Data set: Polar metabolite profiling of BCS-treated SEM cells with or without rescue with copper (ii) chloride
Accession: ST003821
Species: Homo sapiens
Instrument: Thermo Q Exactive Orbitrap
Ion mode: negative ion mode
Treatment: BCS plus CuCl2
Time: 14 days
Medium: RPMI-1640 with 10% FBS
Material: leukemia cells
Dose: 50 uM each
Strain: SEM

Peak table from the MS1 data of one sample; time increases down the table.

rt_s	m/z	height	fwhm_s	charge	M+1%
538	395.083	2.2e5	13	1	29
538	286.978	1.8e5	9	-	-
538	125.006	1.8e5	9	-	-
538	213.041	1.7e5	45	-	-
538	169.050	1.5e5	13	-	-
538	134.018	1.1e5	22	-	-
538	164.000	1.0e5	7	-	-
540	384.060	1.2e5	9	-	-
540	261.062	3.5e5	14	1	6
540	275.021	1.6e5	22	-	-
540	293.033	1.5e5	25	-	-
540	241.012	1.1e5	13	-	-
540	279.053	9.6e4	22	-	-
541	217.035	1.4e6	16	1	10
541	271.004	1.4e6	10	1	4
541	168.043	8.2e5	13	-	-
541	249.022	6.8e5	9	-	-
541	499.051	2.2e5	7	1	24
541	313.041	1.8e5	28	-	-
541	151.025	1.8e5	36	-	-
541	335.095	1.7e5	17	-	-
541	242.176	1.5e5	85	-	-
541	92.022	1.4e5	45	-	-
541	213.186	1.3e5	21	-	-
541	354.992	1.2e5	15	-	-
542	519.979	1.7e5	15	-	-
542	397.025	9.4e4	12	-	-
543	456.087	6.0e5	15	1	17
543	521.033	1.6e5	7	-	-
543	79.957	1.6e5	15	-	-
543	164.984	1.4e5	13	-	-
543	219.051	1.4e5	19	-	-
543	141.019	1.4e5	46	-	-
543	401.947	1.1e5	10	-	-
543	177.019	1.0e5	9	-	-
543	93.019	9.3e4	18	-	-
544	129.056	2.9e5	613	-	-
544	365.995	1.4e5	4	-	-
544	108.012	1.4e5	7	-	-
544	418.002	1.2e5	10	-	-
544	424.970	1.1e5	27	-	-
544	130.993	9.9e4	28	-	-
544	366.988	9.8e4	4	-	-
546	349.078	6.6e5	19	1	15
546	345.083	2.3e5	10	-	-
546	277.037	1.9e5	22	-	-
546	355.051	1.4e5	9	-	-
546	334.046	1.4e5	9	-	-
546	183.018	1.2e5	12	-	-
546	288.040	1.2e5	7	-	-
546	478.068	9.6e4	16	-	-
546	471.071	9.5e4	9	-	-
547	121.029	1.6e6	341	1	6
547	346.056	9.4e5	10	-	-
547	346.992	8.5e5	27	1	15
547	242.067	6.3e5	27	-	-
547	292.059	5.3e5	9	-	-
547	307.031	2.9e5	11	1	30
547	345.996	2.5e5	19	-	-
547	309.083	1.7e5	18	-	-
547	304.036	1.5e5	9	-	-
547	327.057	1.4e5	11	-	-
547	143.035	1.3e5	45	-	-
547	321.027	1.2e5	22	-	-
547	253.036	1.2e5	15	-	-
547	334.059	9.9e4	10	-	-
547	475.003	9.6e4	13	-	-
547	185.046	9.5e4	7	-	-
548	335.043	5.2e5	10	-	-
548	305.032	4.9e5	10	-	-
548	351.037	2.0e5	33	-	-
549	187.025	6.6e5	12	-	-
549	272.089	4.3e5	61	-	-
549	146.059	2.6e5	12	-	-
549	343.052	1.9e5	13	-	-
549	367.069	1.7e5	16	-	-
549	333.092	1.6e5	10	-	-
549	207.051	1.5e5	12	-	-
549	332.976	1.4e5	22	-	-
549	125.036	1.2e5	10	-	-
549	427.091	1.1e5	12	-	-
549	144.030	9.8e4	25	-	-
550	319.067	2.4e5	22	-	-
550	481.165	1.0e5	7	-	-
550	313.113	8.7e5	9	1	13
550	289.068	3.2e5	10	-	-
550	309.046	2.4e5	31	1	8
550	266.999	1.9e5	9	-	-
550	109.041	1.9e5	15	-	-
550	787.122	1.5e5	9	-	-
550	329.088	1.3e5	6	-	-
550	124.988	1.2e5	34	-	-
550	425.074	1.1e5	14	-	-
550	152.035	9.7e4	22	-	-
551	497.096	2.2e5	11	1	13
552	273.025	1.2e6	36	1	12
552	253.057	6.9e5	12	1	9
552	186.005	5.5e5	10	-	-
552	171.030	4.7e5	28	-	-
552	371.064	4.4e5	13	-	-
552	173.046	3.2e5	18	-	-
552	212.057	2.9e5	31	-	-
552	808.176	2.8e5	9	-	-
552	314.965	2.8e5	19	-	-
552	313.057	2.6e5	18	-	-
552	245.078	2.1e5	10	-	-
552	236.988	1.9e5	21	-	-
552	830.157	1.6e5	7	-	-
552	319.028	1.5e5	7	-	-
552	315.072	1.3e5	12	-	-
552	169.087	1.2e5	43	-	-
552	265.035	1.0e5	10	-	-
552	465.068	1.0e5	10	-	-
552	339.058	1.0e5	12	-	-
552	130.087	1.0e5	27	-	-
553	540.053	1.5e6	10	1	18
553	243.015	1.1e6	12	1	11
553	193.035	4.2e5	15	-	-
553	505.013	3.5e5	12	1	24
553	73.570	1.5e5	10	-	-
553	200.057	1.2e5	7	-	-
553	504.017	1.1e5	10	-	-
553	199.098	1.0e5	31	-	-
553	185.118	9.8e4	24	-	-
553	365.003	9.3e4	15	-	-
555	218.067	1.7e6	10	1	10
555	427.036	3.9e5	12	1	18
555	145.123	1.3e5	39	-	-
556	299.098	4.9e5	9	1	10
556	289.056	4.1e5	16	-	-
556	379.089	3.8e5	25	-	-
556	145.051	2.1e5	114	-	-
556	372.067	1.1e5	19	-	-
556	276.044	1.0e5	14	-	-
557	373.079	1.8e5	15	-	-
558	114.020	6.6e5	13	-	-
558	251.041	5.4e5	29	1	11
558	333.084	2.6e5	10	-	-
558	295.067	2.5e5	24	-	-
558	142.999	1.7e5	25	-	-
558	291.072	1.6e5	14	-	-
558	203.020	1.5e5	36	-	-
558	563.950	1.5e5	13	1	38
558	371.047	1.4e5	16	-	-
558	467.067	1.1e5	15	-	-
558	225.062	1.0e5	9	-	-
558	132.043	9.4e4	9	-	-
559	285.082	5.0e5	9	1	11
559	257.030	1.6e6	25	1	12
559	113.036	1.3e6	12	-	-
559	233.972	4.7e5	17	-	-
559	215.020	3.8e5	60	-	-
559	185.009	2.0e5	30	-	-
559	95.025	1.0e5	12	-	-
559	394.938	1.0e5	6	-	-
560	375.057	1.4e5	27	-	-
560	271.987	1.2e5	12	-	-
561	153.028	4.7e5	13	-	-
561	154.947	2.3e5	37	-	-
561	195.030	2.1e5	34	-	-
561	232.925	1.5e5	9	-	-
561	99.045	1.1e5	24	-	-
562	159.041	3.4e5	37	-	-
562	178.036	2.3e5	22	-	-
562	162.041	1.9e5	43	-	-
562	317.061	9.5e4	6	-	-
562	110.025	9.3e4	19	-	-
564	198.954	1.8e5	37	-	-
564	258.921	1.3e5	13	-	-
564	116.929	9.7e4	33	-	-
565	219.051	3.4e5	16	-	-
565	220.147	9.9e4	6	-	-
565	72.993	9.7e4	13	-	-
566	300.082	1.3e5	6	-	-
567	387.058	2.9e5	16	-	-
567	279.036	1.8e5	25	-	-
567	144.067	1.6e5	10	-	-
567	146.018	1.2e5	18	-	-
567	170.046	1.0e5	10	-	-
567	226.018	9.6e4	19	-	-
568	460.961	9.4e5	7	1	21
568	344.977	5.8e5	15	1	13
568	231.062	5.4e5	10	-	-
568	335.043	5.3e5	12	1	13
568	175.025	4.9e5	9	-	-
568	169.014	4.1e5	13	-	-
568	155.035	1.8e5	18	-	-
568	100.986	1.5e5	42	-	-
568	334.047	1.5e5	12	-	-
568	139.004	1.4e5	45	-	-
568	311.042	1.3e5	46	-	-
568	416.947	1.1e5	30	-	-
568	213.186	1.0e5	19	-	-
568	373.042	9.9e4	18	-	-
568	111.045	9.5e4	19	-	-
569	535.027	4.9e5	13	1	26
569	302.100	2.4e5	9	1	7
569	422.004	1.4e5	7	-	-
570	173.009	7.0e5	52	-	-
570	169.026	4.9e5	12	-	-
570	625.952	3.9e5	9	1	33
570	334.076	3.8e5	55	-	-
570	363.038	3.5e5	11	-	-
570	199.025	3.2e5	46	-	-
570	562.058	1.8e5	8	1	14
570	261.062	1.8e5	17	-	-
570	139.023	1.7e5	42	-	-
570	403.942	1.7e5	7	-	-
570	343.031	1.6e5	19	-	-
570	184.979	1.6e5	7	-	-
570	333.027	1.4e5	12	-	-
570	137.036	1.1e5	27	-	-
570	391.033	1.1e5	7	-	-
570	144.111	1.0e5	13	-	-
571	359.063	1.4e5	20	-	-
571	409.099	1.0e6	37	-	-
571	261.073	9.1e5	8	1	9
571	229.036	7.2e5	25	-	-
571	149.024	6.9e5	21	-	-
571	211.025	6.2e5	12	-	-
571	333.047	5.9e5	12	-	-
571	255.015	5.9e5	24	1	12
571	185.987	5.5e5	10	-	-
571	682.133	3.7e5	12	1	25
571	138.986	3.6e5	18	-	-
571	287.041	3.2e5	18	-	-
571	292.068	2.9e5	10	-	-
571	347.062	2.8e5	16	-	-
571	167.035	2.8e5	34	-	-
571	399.012	2.6e5	7	-	-
571	266.999	2.6e5	15	-	-
571	241.035	2.5e5	12	-	-
571	185.969	2.5e5	18	-	-
571	299.041	2.0e5	17	-	-
571	353.037	2.0e5	9	-	-
571	233.030	1.9e5	19	-	-
571	230.986	1.9e5	9	-	-
571	343.980	1.9e5	7	-	-
571	135.971	1.8e5	52	-	-
571	166.015	1.7e5	54	-	-
571	123.045	1.6e5	24	-	-
571	207.051	1.6e5	15	-	-
571	531.976	1.6e5	8	-	-
571	453.090	1.5e5	15	-	-
571	377.030	1.5e5	6	-	-
571	339.960	1.5e5	12	-	-
571	401.074	1.5e5	18	-	-
571	303.036	1.4e5	16	-	-
571	262.057	1.4e5	10	-	-
571	390.982	1.3e5	24	-	-
571	200.057	1.3e5	6	-	-
571	419.084	1.3e5	13	-	-
571	381.049	1.3e5	15	-	-
571	231.051	1.2e5	23	-	-
571	245.971	1.2e5	12	-	-
571	494.970	1.2e5	21	-	-
571	264.983	1.1e5	12	-	-
571	88.988	1.1e5	49	-	-
571	435.079	1.0e5	13	-	-
572	243.062	5.4e5	9	-	-
572	305.052	4.8e5	38	-	-
572	372.971	3.8e5	12	1	17
572	361.078	2.9e5	12	-	-
572	389.074	1.9e5	45	1	38
572	359.045	1.5e5	10	-	-
572	338.063	9.3e4	18	-	-
573	277.057	1.2e6	39	1	14
573	146.092	8.2e5	12	-	-
573	145.998	6.7e5	7	-	-
573	315.069	6.2e5	9	1	14
573	144.007	5.2e5	15	-	-
573	134.049	3.7e5	6	-	-
573	265.083	3.5e5	7	1	7
573	377.073	3.4e5	15	-	-
573	396.970	3.2e5	19	-	-
573	177.041	2.9e5	10	-	-
573	221.030	2.9e5	16	-	-
573	301.057	2.9e5	21	-	-
573	213.982	2.8e5	30	-	-
573	186.026	2.4e5	10	-	-
573	317.052	2.2e5	31	-	-
573	232.083	2.2e5	9	-	-
573	293.099	1.9e5	9	-	-
573	142.015	1.9e5	16	-	-
573	329.052	1.9e5	21	-	-
573	239.020	1.8e5	21	-	-
573	371.974	1.7e5	7	-	-
573	202.072	1.7e5	9	-	-
573	333.068	1.7e5	24	-	-
573	320.011	1.6e5	9	-	-
573	274.057	1.4e5	12	-	-
573	331.046	1.3e5	7	-	-
573	345.047	1.3e5	10	-	-
573	146.907	1.3e5	10	-	-
573	281.052	1.3e5	37	-	-
573	399.057	1.2e5	9	-	-
573	285.025	1.2e5	9	-	-
573	425.095	1.2e5	12	-	-
573	128.074	1.1e5	9	-	-
573	441.067	1.1e5	10	-	-
573	309.019	1.1e5	9	-	-
573	184.991	1.1e5	6	-	-
573	486.093	1.1e5	4	-	-
573	341.978	1.0e5	6	-	-
573	225.041	9.7e4	15	-	-
574	349.019	3.6e5	6	1	9
574	250.020	3.5e5	9	-	-
574	249.062	1.4e5	18	-	-
574	396.998	1.3e5	8	-	-
574	168.028	1.8e6	15	-	-
574	246.062	8.4e5	12	1	11
574	104.035	7.6e5	12	-	-
574	331.055	5.3e5	9	1	26
574	323.042	4.8e5	12	-	-
574	265.057	4.7e5	34	-	-
574	272.041	3.3e5	19	-	-
574	341.052	3.3e5	14	1	21
574	327.997	3.1e5	7	-	-
574	294.994	2.6e5	12	-	-
574	407.084	2.3e5	38	-	-
574	326.073	2.1e5	12	1	14
574	345.083	2.1e5	10	-	-
574	410.102	2.0e5	35	-	-
574	232.046	1.8e5	10	-	-
574	357.047	1.5e5	13	-	-
574	243.051	1.3e5	28	-	-
574	321.096	1.2e5	9	-	-
574	433.062	1.1e5	12	-	-
574	250.094	1.1e5	9	-	-
574	463.052	1.1e5	12	-	-
574	363.057	1.1e5	13	-	-
574	351.057	1.0e5	16	-	-
574	279.073	1.0e5	10	-	-
574	183.103	9.7e4	7	-	-
574	397.989	9.6e4	7	-	-
574	425.072	9.5e4	3	-	-
575	357.134	2.0e5	10	-	-
575	249.024	1.2e5	13	-	-
575	269.030	1.0e5	29	-	-
575	363.094	9.4e4	15	-	-
576	290.052	1.7e6	12	1	13
576	147.043	8.5e5	10	-	-
576	293.052	8.2e5	14	1	12
576	74.025	7.8e5	13	-	-
576	228.051	5.1e5	10	-	-
576	383.084	3.4e5	7	1	19
576	108.042	2.9e5	15	-	-
576	289.068	2.3e5	7	-	-
576	151.056	2.3e5	9	-	-
576	157.014	2.1e5	15	-	-
576	184.002	2.1e5	15	-	-
576	321.047	2.1e5	13	-	-
576	327.036	2.1e5	17	-	-
576	365.073	1.9e5	14	-	-
576	405.068	1.8e5	21	-	-
576	144.067	1.6e5	9	-	-
576	245.078	1.6e5	10	-	-
576	201.982	1.5e5	57	-	-
576	320.080	1.5e5	3	-	-
576	129.032	1.3e5	7	-	-
576	419.094	1.3e5	4	-	-
576	342.961	1.3e5	12	-	-
576	145.192	1.3e5	12	-	-
576	255.051	1.2e5	12	-	-
577	498.148	2.1e5	6	-	-
577	135.030	1.3e6	25	-	-
577	369.047	6.2e5	9	1	21
577	391.089	3.0e5	31	-	-
577	271.046	2.4e5	16	-	-
577	189.041	2.0e5	37	-	-
577	139.040	1.8e5	34	-	-
577	185.046	1.5e5	19	-	-
577	276.073	1.5e5	8	-	-
577	172.062	1.5e5	9	-	-
577	267.072	1.5e5	17	-	-
577	142.999	1.3e5	9	-	-
577	220.147	1.1e5	24	-	-
577	142.051	1.0e5	9	-	-
578	397.115	1.9e5	7	-	-
579	102.020	5.1e5	22	-	-
579	659.234	5.1e5	5	1	21
579	681.218	2.5e5	7	1	29
579	291.036	2.3e5	19	-	-
579	307.031	2.2e5	6	-	-
579	190.036	2.1e5	42	-	-
579	476.165	2.0e5	6	-	-
579	273.061	9.4e4	22	-	-
579	177.092	9.3e4	16	-	-
580	130.051	5.1e5	4	-	-
580	137.024	2.4e5	30	-	-
580	227.020	2.0e5	12	-	-
580	205.036	2.0e5	24	-	-
580	183.030	1.9e5	24	-	-
580	864.286	1.2e5	7	-	-
580	116.035	1.2e5	40	-	-
580	146.018	1.1e5	6	-	-
580	123.902	1.0e5	7	-	-
581	351.094	3.1e5	7	1	6
582	275.041	1.1e6	15	1	11
582	181.014	6.5e5	10	-	-
